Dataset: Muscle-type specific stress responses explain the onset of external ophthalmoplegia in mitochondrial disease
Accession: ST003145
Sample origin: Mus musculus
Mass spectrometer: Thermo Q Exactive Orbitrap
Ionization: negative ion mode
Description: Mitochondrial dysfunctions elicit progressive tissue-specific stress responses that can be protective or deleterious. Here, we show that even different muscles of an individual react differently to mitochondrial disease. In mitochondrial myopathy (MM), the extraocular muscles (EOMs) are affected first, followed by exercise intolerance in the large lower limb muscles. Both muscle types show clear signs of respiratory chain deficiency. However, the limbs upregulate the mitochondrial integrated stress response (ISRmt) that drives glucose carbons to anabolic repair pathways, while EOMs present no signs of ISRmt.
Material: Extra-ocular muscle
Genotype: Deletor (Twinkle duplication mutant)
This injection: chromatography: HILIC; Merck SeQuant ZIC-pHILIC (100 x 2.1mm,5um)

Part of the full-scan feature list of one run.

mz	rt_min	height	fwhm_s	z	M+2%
114.056	12.14	2.2e5	11	-	-
503.161	12.15	1.4e6	17	-	-
133.018	12.15	1.2e6	6	-	-
78.959	12.15	1.0e6	25	-	-
90.972	12.15	5.4e5	38	-	-
72.993	12.17	5.0e5	12	-	-
445.053	12.19	5.3e5	11	-	-
275.021	12.21	6.0e5	7	-	-
230.991	12.21	5.9e5	5	-	-
71.014	12.23	2.5e6	12	-	-
504.165	12.23	3.8e5	12	-	-
59.997	12.23	3.3e5	189	-	-
357.000	12.25	1.3e6	12	-	-
154.996	12.25	6.3e5	14	-	-
132.974	12.25	5.3e5	19	-	-
220.983	12.27	3.2e5	7	-	-
565.049	12.29	4.5e5	13	-	-
281.004	12.31	4.3e5	11	-	-
425.081	12.31	4.2e5	13	-	-
314.905	12.31	3.8e5	17	-	-
160.962	12.31	3.7e5	12	-	-
78.959	12.33	2.3e6	34	-	-
56.996	12.33	2.3e6	9	-	-
194.947	12.33	2.3e6	20	-	-
74.025	12.33	2.7e5	44	-	-
133.055	12.35	3.3e5	11	-	-
129.092	12.35	2.2e5	13	-	-
207.015	12.37	9.8e5	11	-	-
176.936	12.37	8.3e5	20	-	-
114.056	12.37	1.9e5	13	-	-
135.030	12.39	1.6e6	14	-	-
198.918	12.41	4.4e5	17	-	-
216.928	12.43	1.2e6	20	-	-
238.910	12.43	5.1e5	15	-	-
228.997	12.45	3.1e5	7	-	-
136.962	12.47	1.2e6	41	-	-
220.900	12.47	3.6e5	19	-	-
56.996	12.49	3.9e6	9	-	-
118.952	12.49	3.0e6	18	-	-
201.038	12.49	1.4e6	12	-	-
299.015	12.49	1.2e6	11	-	-
320.997	12.49	4.3e5	14	-	-
60.988	12.51	1.8e6	8	-	-
245.028	12.51	7.7e5	14	-	-
241.030	12.51	5.2e5	15	-	-
161.046	12.51	4.2e5	14	-	-
237.124	12.51	2.3e5	13	-	-
60.990	12.53	2.2e6	12	-	-
263.038	12.53	1.4e6	11	-	-
180.952	12.53	1.0e6	39	-	-
154.062	12.53	9.8e5	15	-	-
285.020	12.53	6.2e5	7	-	-
116.072	12.53	3.9e5	27	-	-
115.040	12.53	3.1e5	31	-	-
59.985	12.53	2.9e5	32	-	-
362.051	12.55	1.0e6	11	-	-
219.049	12.55	4.5e5	8	-	-
98.967	12.57	3.1e5	41	-	-
118.952	12.59	2.7e6	20	-	-
60.981	12.59	1.8e6	6	-	-
400.963	12.59	3.5e5	8	-	-
196.989	12.59	3.1e5	8	-	-
190.973	12.59	2.9e5	9	-	-
151.038	12.61	1.4e6	11	-	-
378.981	12.61	8.4e5	11	-	-
285.073	12.61	7.7e5	14	-	-
357.000	12.61	7.3e5	12	-	-
665.216	12.61	3.5e5	13	-	-
303.083	12.63	5.1e6	11	1	-
212.955	12.63	9.0e5	13	-	-
130.033	12.63	3.7e5	12	-	-
199.001	12.63	3.1e5	7	-	-
160.962	12.65	2.3e6	11	-	-
85.030	12.65	3.4e5	41	-	-
281.004	12.67	1.7e6	13	-	-
347.048	12.67	3.7e5	8	-	-
325.066	12.69	1.5e6	12	-	-
220.983	12.69	1.0e6	12	-	-
202.934	12.69	5.8e5	37	-	-
302.986	12.69	4.5e5	12	-	-
242.965	12.69	3.8e5	8	-	-
129.056	12.71	6.2e5	93	-	-
158.944	12.73	3.7e6	45	-	-
61.006	12.74	3.8e6	5	-	-
611.146	12.74	5.5e5	11	-	-
332.031	12.74	3.6e5	5	-	-
330.880	12.76	5.8e5	35	-	-
61.005	12.78	5.3e6	5	-	-
224.916	12.78	2.5e6	40	-	-
305.069	12.78	7.5e5	12	-	-
260.892	12.78	4.2e5	12	-	-
264.908	12.80	1.0e6	32	-	-
308.898	12.82	5.0e5	40	-	-
392.881	12.82	2.7e5	12	-	-
268.924	12.84	5.2e5	32	-	-
167.961	12.84	4.7e5	7	-	-
254.981	12.84	3.7e5	16	-	-
103.015	12.84	2.4e5	14	-	-
91.649	12.84	1.9e5	12	-	-
124.002	12.86	1.2e6	42	-	-
60.981	12.90	5.3e6	6	-	-
60.988	12.92	2.7e6	7	-	-
61.005	12.94	3.6e6	4	-	-
189.943	12.94	4.5e5	28	-	-
506.832	12.94	4.1e5	32	-	-
102.056	12.94	4.0e5	28	-	-
156.943	12.96	5.1e5	9	-	-
436.845	12.96	3.8e5	28	-	-
96.989	12.96	2.8e5	32	-	-
144.975	12.98	4.9e6	47	-	-
334.896	12.98	2.6e6	31	-	-
378.886	12.98	7.4e5	32	-	-
294.904	13.00	4.6e6	32	-	-
400.868	13.00	2.2e6	28	-	-
356.904	13.00	1.3e6	28	-	-
250.940	13.00	7.2e5	32	-	-
184.968	13.04	5.5e6	45	-	-
347.886	13.04	6.4e5	19	-	-
370.873	13.04	5.5e5	21	-	-
462.868	13.04	3.0e5	27	-	-
140.978	13.06	1.6e6	41	-	-
312.914	13.06	1.1e6	32	-	-
145.984	13.06	9.8e5	40	-	-
222.915	13.06	3.7e5	22	-	-
272.922	13.08	3.2e6	35	-	-
484.850	13.08	4.6e5	16	-	-
98.967	13.08	3.4e5	14	-	-
206.950	13.10	3.8e6	36	-	-
440.886	13.10	6.0e5	26	-	-
156.013	13.10	4.1e5	22	-	-
115.040	13.10	3.1e5	16	-	-
80.012	13.12	4.5e6	64	-	-
440.860	13.12	6.0e5	29	-	-
87.045	13.12	2.1e5	12	-	-
61.999	13.14	2.9e5	11	-	-
61.006	13.16	5.5e6	4	-	-
168.962	13.18	2.8e5	19	-	-
101.025	13.19	3.2e5	47	-	-
100.002	13.21	5.9e5	47	-	-
94.981	13.23	1.2e6	89	-	-
101.989	13.23	3.0e5	32	-	-
114.056	13.23	2.0e5	9	-	-
190.944	13.25	2.8e5	13	-	-
102.990	13.27	1.7e5	11	-	-
179.056	13.33	3.0e5	8	-	-
158.935	13.37	1.5e6	11	-	-
224.906	13.37	8.5e5	14	-	-
264.899	13.37	4.9e5	7	-	-
118.942	13.39	2.1e6	12	-	-
173.009	13.39	6.9e5	11	-	-
96.961	13.41	2.7e6	12	-	-
129.019	13.41	4.0e5	8	-	-
117.020	13.43	2.8e5	13	-	-
75.009	13.43	2.8e5	53	-	-
156.012	13.45	4.6e5	17	-	-
102.056	13.45	2.5e5	6	-	-
103.015	13.47	3.2e5	44	-	-
87.045	13.47	2.2e5	12	-	-
237.124	13.47	2.0e5	9	-	-
129.092	13.49	2.6e5	20	-	-
310.878	13.53	4.7e5	28	-	-
166.054	13.53	3.3e5	39	-	-
89.002	13.53	1.6e5	12	-	-
244.906	13.57	6.4e5	25	-	-
288.895	13.57	6.0e5	14	-	-
74.994	13.57	2.0e5	7	-	-
191.020	13.59	9.0e5	37	-	-
116.072	13.65	4.8e5	17	-	-
178.934	13.65	2.7e5	12	-	-
140.966	13.65	2.2e5	9	-	-
116.960	13.67	3.5e6	8	-	-
139.976	13.69	2.8e6	9	-	-
204.913	13.69	2.5e6	28	-	-
59.985	13.71	2.8e5	19	-	-
74.025	13.73	2.7e5	5	-	-
156.952	13.75	2.5e5	27	-	-
260.880	13.77	4.3e5	34	-	-
140.940	13.77	2.8e5	19	-	-
156.943	13.77	2.4e5	12	-	-
161.958	13.81	3.8e5	21	-	-
174.918	13.82	3.9e5	26	-	-
178.934	13.82	2.6e5	6	-	-
182.931	13.84	3.4e6	52	-	-
138.942	13.84	2.5e6	41	-	-
91.649	13.86	1.7e5	9	-	-
95.986	13.88	5.2e6	6	-	-
200.942	13.88	8.4e5	35	-	-
98.967	13.88	2.6e5	30	-	-
75.009	13.88	2.5e5	5	-	-
184.929	13.92	3.0e5	46	-	-
59.997	13.92	2.5e5	13	-	-
60.988	13.94	1.7e6	13	-	-
89.024	13.96	3.8e5	20	-	-
420.800	14.00	5.3e5	25	-	-
272.837	14.00	3.5e5	31	-	-
60.998	14.02	3.0e6	6	-	-
276.854	14.02	8.4e5	29	-	-
342.826	14.02	2.4e5	19	-	-
141.974	14.04	9.3e5	33	-	-
119.002	14.06	7.2e5	38	-	-
282.888	14.06	5.4e5	41	-	-
238.898	14.06	2.7e5	14	-	-
360.862	14.06	2.4e5	8	-	-
134.926	14.08	5.5e5	32	-	-
102.056	14.08	2.7e5	31	-	-
220.887	14.10	4.3e6	41	-	-
238.859	14.10	2.2e6	35	-	-
216.916	14.10	1.3e6	39	-	-
177.932	14.10	5.4e5	37	-	-
85.030	14.10	3.1e5	8	-	-
262.904	14.10	2.4e5	15	-	-
320.844	14.12	1.2e6	32	-	-
292.828	14.12	8.6e5	21	-	-
60.988	14.14	2.4e6	12	-	-
436.774	14.14	8.5e5	21	-	-
338.816	14.14	7.0e5	25	-	-
222.885	14.14	6.6e5	31	-	-
374.774	14.14	4.4e5	22	-	-
154.915	14.16	2.9e6	39	-	-
322.842	14.16	3.4e5	24	-	-
227.202	14.16	3.0e5	35	-	-
260.906	14.18	1.5e6	31	-	-
254.872	14.18	8.3e5	26	-	-
358.800	14.18	4.2e5	37	-	-
60.995	14.20	4.5e6	5	-	-
336.818	14.20	2.1e6	29	-	-
183.965	14.20	6.3e5	29	-	-
218.914	14.20	2.7e5	16	-	-
298.862	14.22	2.0e6	31	-	-
200.903	14.22	1.4e6	38	-	-
398.818	14.22	8.9e5	25	-	-
382.844	14.22	3.7e5	14	-	-
84.009	14.24	1.4e6	231	-	-
400.817	14.24	3.9e5	13	-	-
60.979	14.26	1.8e6	7	-	-
190.892	14.26	5.2e5	32	-	-
162.954	14.26	2.3e5	16	-	-
97.984	14.28	7.6e5	54	-	-
115.040	14.28	3.5e5	41	-	-
156.914	14.30	6.1e5	29	-	-
300.860	14.30	4.0e5	35	-	-
438.772	14.30	3.8e5	18	-	-
198.900	14.30	2.5e5	27	-	-
200.909	14.30	1.9e5	8	-	-
72.970	14.32	3.1e6	47	-	-
237.865	14.32	2.4e5	9	-	-
242.895	14.34	4.4e5	16	-	-
196.926	14.34	3.8e5	47	-	-
103.040	14.34	2.0e5	13	-	-
156.939	14.36	3.0e5	39	-	-
236.855	14.36	3.0e5	13	-	-
103.015	14.36	2.7e5	21	-	-
74.968	14.39	3.1e5	50	-	-
234.882	14.39	2.1e5	7	-	-
172.917	14.41	4.5e5	72	-	-
115.077	14.47	3.1e5	70	-	-
160.953	14.47	3.0e5	12	-	-
179.056	14.47	2.8e5	9	-	-
61.005	14.51	5.0e6	5	-	-
60.989	14.59	1.6e6	6	-	-
74.025	14.59	2.5e5	15	-	-
272.838	14.65	2.2e5	9	-	-
237.124	14.67	3.5e5	18	-	-
103.015	14.67	2.4e5	24	-	-
115.040	14.69	2.7e5	8	-	-
85.030	14.73	3.6e5	166	-	-
156.013	14.79	3.7e5	28	-	-
102.056	14.83	3.1e5	51	-	-
101.025	14.83	2.8e5	20	-	-
59.025	14.83	2.0e5	17	-	-
59.985	14.87	2.8e5	45	-	-
60.998	14.93	2.3e6	8	-	-
213.078	14.93	3.4e5	33	-	-
154.062	14.97	3.1e5	18	-	-
98.967	14.99	3.0e5	15	-	-
61.006	15.01	4.5e6	8	-	-
172.917	15.01	3.3e5	23	-	-
237.124	15.07	4.2e5	18	-	-
103.040	15.07	1.9e5	10	-	-
61.005	15.11	3.9e6	4	-	-
131.083	15.11	4.6e5	8	-	-
115.077	15.29	3.3e5	7	-	-
156.939	15.31	1.9e5	11	-	-
171.139	15.33	2.2e5	6	-	-
60.988	15.40	1.7e6	9	-	-
94.993	15.42	2.9e5	9	-	-
160.949	15.46	1.4e6	37	-	-
133.014	15.46	2.5e5	17	-	-
116.929	15.56	1.6e5	7	-	-
78.959	15.60	2.7e5	27	-	-
220.887	15.60	1.9e5	12	-	-
115.077	15.62	3.7e5	56	-	-
112.938	15.64	7.5e5	12	-	-
237.124	15.64	3.6e5	108	-	-
129.092	15.66	1.9e5	14	-	-
60.999	15.70	1.7e6	7	-	-
101.061	15.70	5.7e5	71	-	-
133.014	15.70	2.8e5	23	-	-
94.993	15.70	2.2e5	5	-	-
86.025	15.72	3.1e5	21	-	-
172.917	15.72	2.4e5	38	-	-
59.025	15.72	2.3e5	8	-	-
87.009	15.74	6.6e5	45	-	-
59.985	15.74	2.2e5	7	-	-
103.040	15.76	1.6e5	7	-	-
115.040	15.78	4.7e5	11	-	-
102.056	15.78	2.4e5	34	-	-
143.108	15.80	6.7e5	107	-	-
87.045	15.80	2.8e5	18	-	-
128.035	15.80	2.5e5	8	-	-
103.015	15.82	3.0e5	14	-	-
91.029	15.82	1.6e5	10	-	-
74.994	15.84	4.5e5	11	-	-
80.965	15.90	6.6e5	43	-	-
213.078	15.94	3.4e5	73	-	-
116.072	15.98	3.3e5	13	-	-
60.998	16.00	2.0e6	5	-	-
129.092	16.02	3.5e5	10	-	-
90.972	16.08	9.0e5	73	-	-
114.056	16.08	2.7e5	29	-	-
71.014	16.09	2.2e5	18	-	-
75.009	16.15	4.4e5	110	-	-
103.015	16.15	2.5e5	21	-	-
61.031	16.17	3.1e5	101	-	-
72.970	16.17	2.0e5	13	-	-
60.988	16.21	2.1e6	10	-	-
101.025	16.21	2.9e5	38	-	-
94.981	16.23	1.4e6	263	-	-
128.035	16.23	1.6e5	6	-	-
116.072	16.25	3.8e5	23	-	-
134.961	16.25	2.3e5	18	-	-
145.098	16.33	2.1e6	17	-	-
87.045	16.39	2.1e5	13	-	-
100.986	16.43	3.5e5	50	-	-
91.648	16.43	1.7e5	6	-	-
117.020	16.45	2.4e5	31	-	-
74.025	16.47	3.7e5	20	-	-
59.997	16.49	3.0e5	84	-	-
147.030	16.49	2.0e5	8	-	-
61.005	16.51	4.0e6	5	-	-
98.967	16.51	1.8e5	11	-	-
101.025	16.57	2.7e5	53	-	-
102.056	16.59	3.1e5	24	-	-
59.985	16.65	2.4e5	18	-	-
116.072	16.69	3.4e5	17	-	-
74.025	16.71	2.0e5	8	-	-
134.961	16.83	2.7e5	18	-	-
103.015	16.85	2.4e5	17	-	-
78.959	16.85	2.3e5	14	-	-
191.020	16.87	7.5e5	31	-	-
60.021	16.89	3.0e5	67	-	-
60.997	16.99	2.7e6	6	-	-
131.083	17.01	3.6e5	18	-	-
173.104	17.03	4.0e6	17	1	-
61.002	17.07	4.0e5	14	-	-
59.985	17.07	2.4e5	33	-	-
60.997	17.09	3.0e6	14	-	-
116.072	17.09	2.6e5	44	-	-
103.015	17.09	2.3e5	8	-	-
60.988	17.11	2.3e6	11	-	-
91.040	17.11	9.8e5	153	-	-
117.020	17.20	2.4e5	8	-	-
227.201	17.22	2.3e5	8	-	-
60.988	17.26	2.0e6	5	-	-
110.073	17.28	2.2e5	10	-	-
61.012	17.30	3.6e5	14	-	-
91.649	17.38	1.6e5	11	-	-
103.015	17.56	2.4e5	6	-	-
237.124	17.62	3.1e5	8	-	-
78.959	17.62	2.0e5	7	-	-
60.010	17.64	4.0e5	13	-	-
87.045	17.68	1.8e5	10	-	-
60.998	17.70	2.2e6	7	-	-
152.927	17.70	2.0e5	18	-	-
74.025	17.72	2.6e5	13	-	-
213.079	17.72	2.1e5	18	-	-
90.972	17.76	9.1e5	57	-	-
102.056	17.82	2.4e5	20	-	-
100.986	17.84	3.2e5	58	-	-
59.985	17.84	2.7e5	21	-	-
116.960	17.88	2.3e5	13	-	-
61.006	17.92	5.1e6	4	-	-
61.006	17.98	5.0e6	6	-	-
227.202	18.02	2.4e5	13	-	-
115.077	18.04	3.8e5	94	-	-
59.997	18.08	2.4e5	29	-	-
61.005	18.10	3.6e6	6	-	-
115.040	18.12	3.6e5	33	-	-
59.985	18.12	2.9e5	18	-	-
91.649	18.12	1.8e5	15	-	-
85.030	18.18	3.3e5	74	-	-
101.025	18.20	2.4e5	21	-	-
103.015	18.20	2.1e5	11	-	-
61.005	18.22	2.3e6	5	-	-
74.994	18.22	7.5e5	106	-	-
102.057	18.22	2.5e5	18	-	-
120.972	18.24	1.9e5	8	-	-
227.202	18.26	2.4e5	10	-	-
237.124	18.34	3.2e5	63	-	-
60.990	18.47	2.5e6	5	-	-
